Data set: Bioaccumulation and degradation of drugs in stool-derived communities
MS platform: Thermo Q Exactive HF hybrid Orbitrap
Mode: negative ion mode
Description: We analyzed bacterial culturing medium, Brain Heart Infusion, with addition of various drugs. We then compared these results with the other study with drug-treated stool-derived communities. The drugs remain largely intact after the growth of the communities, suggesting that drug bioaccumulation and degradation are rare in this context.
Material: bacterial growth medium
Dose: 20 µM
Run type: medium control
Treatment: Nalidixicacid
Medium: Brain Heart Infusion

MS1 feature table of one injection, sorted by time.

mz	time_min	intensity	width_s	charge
188.897	0.55	3.2e5	3	-
190.894	0.55	2.9e5	2	-
242.103	0.55	2.8e5	2	-
358.166	0.55	2.4e5	6	-
164.986	0.55	2.4e5	6	-
157.067	0.55	2.2e5	2	-
299.198	0.55	1.9e5	3	-
97.065	0.55	1.9e5	2	-
396.250	0.55	1.8e5	3	-
352.188	0.55	1.7e5	4	-
139.006	0.55	1.6e5	3	-
109.040	0.55	1.6e5	5	-
319.166	0.55	1.5e5	7	-
188.986	0.55	1.3e5	6	-
355.092	0.55	1.3e5	3	-
184.097	0.55	1.3e5	2	-
126.019	0.56	9.4e5	2	-
242.013	0.56	6.4e5	4	-
71.013	0.56	3.1e5	5	-
143.071	0.56	2.8e5	4	-
340.224	0.56	2.7e5	5	-
252.948	0.56	1.8e5	5	-
208.061	0.56	1.6e5	5	-
357.125	0.56	1.5e5	2	-
278.140	0.56	1.5e5	7	-
213.038	0.56	1.4e5	2	-
330.135	0.57	5.9e5	2	-
250.109	0.57	5.1e5	4	-
146.053	0.57	4.3e5	2	-
241.156	0.57	2.4e5	7	-
274.109	0.57	1.7e5	5	-
245.093	0.57	1.6e5	3	-
266.016	0.57	1.3e5	4	-
95.024	0.57	8.6e5	4	-
285.182	0.57	8.0e5	4	1
153.030	0.57	7.8e5	2	-
167.034	0.57	7.4e5	4	-
317.172	0.57	3.0e5	5	-
138.019	0.57	3.0e5	3	-
421.187	0.57	2.3e5	3	-
315.099	0.57	1.7e5	5	-
305.151	0.57	1.7e5	5	-
437.291	0.57	1.5e5	3	-
309.125	0.57	1.4e5	5	-
228.124	0.58	8.3e5	5	1
182.009	0.58	6.2e5	5	-
275.140	0.58	5.4e5	3	-
216.980	0.58	4.9e5	5	-
185.042	0.58	4.8e5	3	-
166.050	0.58	3.4e5	5	-
257.984	0.58	2.8e5	4	-
143.051	0.58	2.7e5	4	-
147.044	0.58	2.7e5	5	-
341.111	0.58	2.1e5	6	-
249.008	0.58	1.9e5	2	-
286.141	0.58	1.8e5	7	-
321.146	0.58	1.8e5	5	-
180.899	0.58	1.6e5	4	-
329.172	0.58	1.6e5	6	-
385.160	0.58	1.5e5	6	-
275.039	0.58	1.5e5	4	-
94.029	0.58	1.5e5	11	-
535.257	0.58	1.4e5	4	-
271.166	0.59	1.0e6	6	1
61.987	0.59	8.5e5	6	-
202.072	0.59	2.9e5	6	-
199.978	0.59	2.0e5	4	-
278.103	0.59	1.6e5	7	-
189.057	0.59	1.5e5	3	-
172.991	0.59	1.5e5	3	-
239.104	0.59	1.4e5	6	-
227.092	0.59	1.4e5	3	-
159.066	0.59	6.3e5	3	-
174.059	0.59	3.9e5	7	-
273.088	0.59	3.6e5	6	-
123.019	0.59	2.2e5	4	-
229.033	0.60	9.0e5	3	-
279.109	0.60	3.7e5	3	-
199.072	0.60	3.0e5	3	-
207.051	0.60	2.9e5	5	-
301.974	0.60	2.8e5	3	-
274.093	0.60	2.6e5	5	-
333.028	0.60	2.3e5	2	-
250.941	0.60	1.5e5	3	-
289.974	0.60	1.5e5	2	-
197.022	0.60	1.5e5	3	-
295.130	0.60	1.4e5	7	-
260.970	0.61	8.5e5	3	-
323.099	0.61	6.9e5	2	-
230.082	0.61	5.2e5	7	-
108.045	0.61	3.5e5	6	-
244.029	0.61	3.1e5	4	-
128.071	0.61	3.1e5	5	-
345.080	0.61	2.8e5	2	-
184.043	0.61	1.9e5	6	-
377.018	0.61	1.9e5	2	-
421.162	0.61	1.8e5	2	-
224.056	0.61	1.7e5	3	-
271.109	0.61	1.6e5	5	-
245.007	0.61	1.6e5	3	-
334.151	0.61	1.6e5	2	-
301.091	0.61	1.3e5	2	-
305.114	0.61	1.5e6	6	1
186.023	0.61	1.4e6	4	1
142.032	0.61	1.2e6	4	-
220.098	0.61	8.2e5	4	1
257.114	0.61	7.9e5	5	1
228.033	0.61	5.4e5	7	-
303.156	0.61	4.3e5	6	-
295.086	0.61	4.1e5	3	-
171.027	0.61	3.8e5	3	-
198.077	0.61	3.5e5	6	-
262.109	0.61	3.2e5	7	-
283.166	0.61	3.1e5	6	-
249.153	0.61	2.8e5	5	-
245.097	0.61	2.7e5	3	-
204.070	0.61	2.5e5	7	-
451.293	0.61	2.3e5	6	-
216.124	0.61	2.2e5	5	-
241.029	0.61	2.2e5	4	-
339.156	0.61	2.2e5	6	-
227.104	0.61	1.8e5	8	-
168.066	0.61	1.7e5	10	-
209.082	0.61	1.6e5	8	-
205.035	0.61	1.5e5	2	-
290.161	0.61	1.4e5	3	-
257.151	0.62	1.3e6	7	1
112.953	0.62	7.3e5	7	-
202.965	0.62	4.7e5	2	-
180.030	0.62	2.3e5	8	-
185.962	0.62	2.3e5	2	-
111.957	0.62	1.7e5	6	-
331.178	0.62	1.7e5	8	-
371.143	0.62	1.5e5	8	-
528.255	0.62	1.4e5	2	-
112.971	0.62	1.4e5	8	-
303.138	0.62	1.4e5	5	-
140.071	0.62	1.3e5	9	-
326.208	0.62	1.3e5	6	-
485.277	0.62	1.3e5	6	-
180.981	0.63	4.4e5	10	-
206.996	0.63	3.5e5	4	-
212.038	0.63	2.6e5	5	-
288.109	0.63	2.4e5	3	-
264.018	0.63	1.8e5	8	-
78.985	0.64	2.2e5	7	-
286.091	0.64	1.9e5	5	-
345.203	0.64	1.3e5	4	-
125.024	0.64	3.9e5	5	-
240.086	0.64	2.5e5	6	-
445.194	0.64	1.8e5	4	-
293.097	0.64	1.7e5	6	-
214.033	0.64	1.4e5	7	-
139.051	0.65	8.4e5	4	-
144.045	0.65	7.7e5	5	-
349.137	0.65	2.8e5	4	-
257.075	0.65	2.6e5	3	-
318.028	0.65	1.9e5	4	-
334.162	0.66	5.3e5	4	1
235.093	0.66	3.6e5	3	-
178.965	0.66	3.3e5	3	-
352.009	0.66	2.5e5	2	-
139.039	0.66	1.9e5	6	-
320.146	0.66	1.5e6	3	1
189.858	0.66	1.1e6	7	-
366.152	0.66	4.0e5	6	-
411.131	0.66	3.6e5	6	1
191.855	0.66	2.3e5	7	-
394.141	0.66	1.8e5	6	-
131.034	0.67	1.2e6	3	-
168.886	0.67	9.0e5	6	-
224.909	0.67	5.0e5	6	-
263.850	0.67	3.1e5	4	-
122.893	0.67	3.0e5	3	-
141.867	0.67	1.9e5	6	-
257.819	0.67	1.8e5	7	-
334.126	0.67	1.7e5	5	-
308.966	0.67	1.5e5	4	-
266.051	0.67	1.4e5	6	-
145.050	0.68	9.9e5	3	-
212.884	0.68	5.8e5	5	-
103.919	0.68	3.0e5	5	-
162.939	0.68	2.9e5	6	-
170.884	0.68	2.9e5	5	-
186.897	0.68	2.7e5	5	-
240.902	0.68	2.5e5	5	-
404.105	0.68	1.9e5	8	-
61.990	0.68	1.8e5	3	-
231.943	0.68	1.7e5	5	-
208.856	0.68	1.5e5	6	-
191.056	0.68	1.3e5	4	-
248.922	0.69	1.1e6	6	-
239.904	0.69	9.7e5	5	-
290.869	0.69	6.6e5	4	-
195.935	0.69	5.7e5	5	-
121.076	0.69	3.1e5	3	-
213.916	0.69	2.7e5	5	-
141.055	0.69	2.2e5	3	-
255.822	0.69	2.2e5	6	-
322.104	0.69	1.8e5	3	-
431.215	0.69	1.7e5	6	-
129.975	0.69	1.5e5	6	-
364.173	0.69	1.5e5	4	-
265.847	0.69	1.4e5	4	-
195.906	0.69	1.5e6	5	-
124.040	0.69	1.4e6	6	1
149.027	0.69	1.0e6	5	-
114.055	0.69	1.0e6	8	-
102.985	0.69	6.4e5	3	-
264.088	0.69	5.5e5	5	1
207.918	0.69	5.5e5	5	-
320.110	0.69	4.7e5	6	-
388.136	0.69	2.8e5	5	-
292.896	0.69	2.0e5	4	-
149.912	0.69	1.9e5	4	-
368.146	0.69	1.9e5	4	-
163.928	0.69	1.7e5	6	-
167.931	0.69	1.7e5	7	-
352.118	0.69	1.6e5	6	-
364.136	0.69	1.5e5	6	-
419.215	0.69	1.4e5	4	-
60.474	0.69	1.4e5	5	-
376.192	0.69	1.3e5	6	-
232.028	0.70	4.1e5	6	-
337.993	0.70	3.8e5	5	-
245.895	0.70	3.1e5	5	-
349.116	0.70	2.9e5	5	1
195.953	0.70	2.6e5	5	-
385.993	0.70	1.5e5	5	-
316.102	0.70	1.4e5	8	-
239.067	0.71	1.2e6	3	-
130.050	0.71	4.8e5	2	-
221.078	0.71	4.6e5	3	-
272.093	0.71	2.9e5	12	-
278.068	0.71	2.4e5	6	-
184.007	0.71	2.1e5	9	-
290.009	0.71	1.9e5	4	-
306.131	0.71	4.4e5	7	-
153.019	0.71	3.2e5	4	-
351.918	0.71	2.0e5	5	-
362.157	0.71	1.7e5	6	-
243.060	0.71	1.6e5	4	-
272.075	0.71	1.6e5	4	-
253.047	0.71	1.5e5	3	-
331.022	0.71	1.4e5	20	-
265.104	0.72	9.0e5	5	-
190.050	0.72	6.4e5	7	-
168.041	0.72	4.6e5	3	-
269.078	0.72	3.2e5	5	-
255.062	0.72	2.1e5	4	-
171.946	0.72	2.0e5	3	-
299.088	0.72	1.6e5	3	-
174.001	0.72	1.6e5	2	-
207.062	0.72	1.5e5	2	-
187.041	0.73	1.4e6	2	-
128.017	0.73	8.9e5	5	-
375.189	0.73	7.6e5	6	-
157.011	0.73	6.4e5	3	-
87.008	0.73	5.2e5	6	-
186.045	0.73	3.7e5	2	-
126.055	0.73	2.5e5	6	-
144.959	0.73	2.4e5	3	-
179.001	0.73	2.2e5	5	-
227.140	0.73	2.0e5	12	-
256.065	0.73	1.9e5	6	-
102.055	0.73	1.9e5	3	-
590.247	0.73	1.7e5	6	-
343.126	0.73	1.7e5	4	-
63.992	0.73	1.6e5	6	-
111.008	0.73	1.6e5	2	-
232.975	0.73	1.4e5	2	-
305.216	0.73	1.4e5	5	-
188.949	0.73	9.9e5	3	-
175.061	0.73	5.9e5	8	-
209.066	0.73	5.0e5	3	-
292.115	0.73	3.8e5	3	-
405.199	0.73	2.6e5	5	-
280.130	0.73	2.3e5	4	-
100.076	0.73	1.5e5	2	-
306.095	0.73	1.5e5	6	-
242.093	0.73	1.3e5	6	-
304.012	0.73	1.3e5	4	-
216.056	0.74	5.0e5	3	-
112.040	0.74	2.8e5	4	-
417.199	0.74	1.8e5	3	-
254.013	0.74	1.4e5	3	-
197.093	0.74	1.4e5	8	-
218.013	0.75	1.0e6	3	-
87.008	0.75	6.2e5	5	-
125.035	0.75	6.1e5	4	-
175.097	0.75	4.8e5	3	-
155.011	0.75	4.0e5	4	-
209.004	0.75	3.8e5	17	-
320.074	0.75	3.1e5	4	-
291.200	0.75	2.2e5	5	-
233.028	0.75	1.7e5	2	-
368.219	0.75	1.6e5	8	-
385.188	0.75	1.5e5	4	-
223.082	0.75	1.3e5	2	-
278.124	0.75	1.3e5	3	-
119.034	0.76	1.5e6	4	-
94.994	0.76	1.3e6	5	-
180.066	0.76	9.5e5	26	-
250.072	0.76	7.6e5	4	1
71.013	0.76	6.0e5	4	-
527.251	0.76	5.9e5	3	1
290.034	0.76	4.5e5	5	-
184.097	0.76	3.6e5	3	-
268.060	0.76	3.5e5	2	-
249.098	0.76	2.7e5	3	-
332.125	0.76	2.7e5	6	-
152.035	0.76	2.7e5	6	-
190.017	0.76	2.4e5	7	-
277.184	0.76	2.3e5	8	-
162.839	0.76	1.9e5	7	-
170.045	0.76	1.8e5	11	-
158.119	0.76	1.7e5	3	-
390.171	0.76	1.3e5	2	-
274.986	0.76	1.3e5	2	-
246.067	0.76	6.4e5	3	-
183.072	0.76	3.7e5	2	-
342.172	0.76	2.9e5	3	-
286.120	0.76	2.5e5	6	-
371.183	0.76	1.4e5	4	-
245.093	0.77	5.2e5	4	-
127.000	0.77	3.3e5	7	-
303.125	0.77	2.9e5	3	-
289.141	0.77	1.7e5	5	-
145.031	0.77	1.5e5	3	-
111.019	0.78	1.5e6	2	-
183.034	0.78	9.0e5	2	-
250.108	0.78	8.3e5	4	1
243.099	0.78	3.7e5	7	-
138.055	0.78	3.5e5	13	-
317.078	0.78	1.8e5	3	-
193.035	0.78	1.4e5	2	-
174.077	0.78	1.5e6	2	-
87.044	0.78	8.7e5	3	-
216.930	0.78	4.0e5	2	-
411.103	0.78	3.7e5	4	-
303.083	0.78	2.7e5	7	-
173.056	0.78	2.6e5	2	-
230.960	0.78	2.4e5	2	-
386.197	0.78	2.0e5	6	-
253.002	0.79	1.4e6	3	-
496.283	0.79	4.0e5	3	-
208.061	0.79	3.9e5	6	-
358.167	0.79	2.4e5	2	-
315.156	0.79	1.9e5	7	-
213.124	0.79	1.7e5	3	-
112.022	0.80	1.4e6	1	-
317.125	0.80	2.8e5	4	-
376.156	0.80	1.0e6	4	1
153.041	0.80	6.8e5	4	-
255.135	0.80	6.2e5	5	-
232.119	0.80	6.0e5	3	-
184.080	0.80	4.1e5	2	-
237.041	0.80	3.0e5	5	-
283.007	0.80	3.0e5	6	-
297.075	0.80	2.7e5	5	-
154.050	0.80	2.5e5	5	-
441.168	0.80	2.4e5	4	-
233.012	0.80	2.3e5	6	-
240.088	0.80	2.0e5	4	-
80.964	0.80	1.6e5	3	-
182.388	0.80	1.6e5	4	-
281.025	0.80	1.6e5	2	-
213.022	0.80	1.4e5	7	-
196.061	0.81	1.5e6	4	1
309.101	0.81	1.2e6	4	1
84.950	0.81	1.0e6	7	-
389.154	0.81	7.8e5	4	1
219.059	0.81	7.2e5	4	-
329.013	0.81	6.8e5	5	-
201.088	0.81	6.8e5	4	-
251.070	0.81	6.4e5	5	-
362.141	0.81	4.7e5	3	1
324.010	0.81	4.4e5	4	-
156.030	0.81	4.1e5	2	-
197.056	0.81	3.8e5	3	-
325.141	0.81	3.4e5	7	-
420.182	0.81	3.1e5	5	-
266.115	0.81	3.0e5	4	-
467.097	0.81	2.9e5	4	-
195.077	0.81	2.8e5	3	-
221.056	0.81	2.5e5	3	-
157.050	0.81	2.2e5	4	-
427.225	0.81	2.2e5	3	-
260.078	0.81	2.2e5	6	-
439.257	0.81	2.1e5	5	-
345.135	0.81	2.1e5	5	-
293.055	0.81	2.0e5	3	-
157.014	0.81	1.8e5	5	-
245.049	0.81	1.8e5	2	-
372.183	0.81	1.8e5	3	-
212.092	0.81	1.8e5	8	-
187.061	0.81	1.8e5	3	-
152.071	0.81	1.5e5	5	-
241.041	0.81	1.5e5	3	-
415.167	0.81	1.5e5	2	-
